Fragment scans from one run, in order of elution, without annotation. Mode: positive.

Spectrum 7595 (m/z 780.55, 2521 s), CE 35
237.01:0.05 500.40:0.94 501.18:0.02 502.33:1.00 518.22:0.48 520.36:0.14 521.03:0.11 596.35:0.03 597.02:0.14

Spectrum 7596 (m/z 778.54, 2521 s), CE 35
455.39:0.03 500.46:1.00 501.27:0.07 518.32:0.13 595.50:0.17 719.63:0.02

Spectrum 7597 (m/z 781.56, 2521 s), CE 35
317.51:0.08 444.35:0.09 500.40:0.37 501.66:0.18 502.62:1.00 503.33:0.21 518.34:0.52 519.29:0.27 520.32:0.66 597.35:0.17 598.55:0.05 609.25:0.10 682.17:0.10

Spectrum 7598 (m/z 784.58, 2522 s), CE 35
305.23:0.36 319.21:0.09 366.87:0.34 447.95:0.07 477.88:0.07 502.37:1.00 504.27:0.79 520.52:0.45 521.65:0.08 601.42:0.15 621.96:0.32 622.59:0.22 643.36:0.18 723.50:0.05

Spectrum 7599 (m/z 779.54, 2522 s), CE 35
500.25:1.00 501.57:0.16 518.34:0.82 519.40:0.59 577.36:0.04 595.40:0.17 596.16:0.30 597.04:0.13 617.73:0.10 735.82:0.09 743.60:0.17

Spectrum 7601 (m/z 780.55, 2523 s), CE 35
500.22:1.00 501.22:0.22 502.29:0.98 518.35:0.61 519.44:0.16 520.46:0.65 596.39:0.11 597.51:0.22 639.56:0.18 731.38:0.05 735.49:0.06

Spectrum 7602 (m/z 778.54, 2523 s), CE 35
438.36:0.09 500.33:0.46 518.13:1.00

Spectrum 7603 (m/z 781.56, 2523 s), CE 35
319.51:0.07 320.33:0.04 364.84:0.11 441.38:0.16 446.32:0.05 476.41:0.04 500.29:0.15 501.93:1.00 502.68:0.02 518.31:0.47 519.17:0.12 520.45:0.26 521.39:0.16 597.62:0.10 722.54:0.10

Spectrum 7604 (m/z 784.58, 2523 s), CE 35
443.47:0.13 502.60:0.10 504.37:0.36 519.70:0.32 520.43:0.20 521.38:0.13 522.31:0.39 554.08:1.00 555.53:0.41 601.57:0.07 603.17:0.09 618.56:0.32 643.10:0.17 731.40:0.09 752.27:0.08 766.74:0.09

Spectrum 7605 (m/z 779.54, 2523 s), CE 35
293.27:0.03 444.33:0.04 500.37:1.00 501.28:0.39 518.23:0.64 519.55:0.07 595.70:0.17 599.33:0.22 619.57:0.20 667.51:0.04 736.45:0.06

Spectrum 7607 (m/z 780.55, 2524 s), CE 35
500.95:0.57 502.40:1.00 518.16:0.07 519.39:0.15 597.37:0.13 734.93:0.04

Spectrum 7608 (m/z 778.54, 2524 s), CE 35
453.29:0.11 491.07:0.03 498.02:0.14 500.20:1.00 518.44:0.18 520.31:0.05 595.47:0.06 662.24:0.18 718.49:0.10

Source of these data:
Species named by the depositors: Spinacia oleracea
Acquired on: LTQ-FT (Thermo Fisher Scientific)
Run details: tissue: leaf; cultivar: Kurohaminstarland; organism: Spinacia oleracea
Data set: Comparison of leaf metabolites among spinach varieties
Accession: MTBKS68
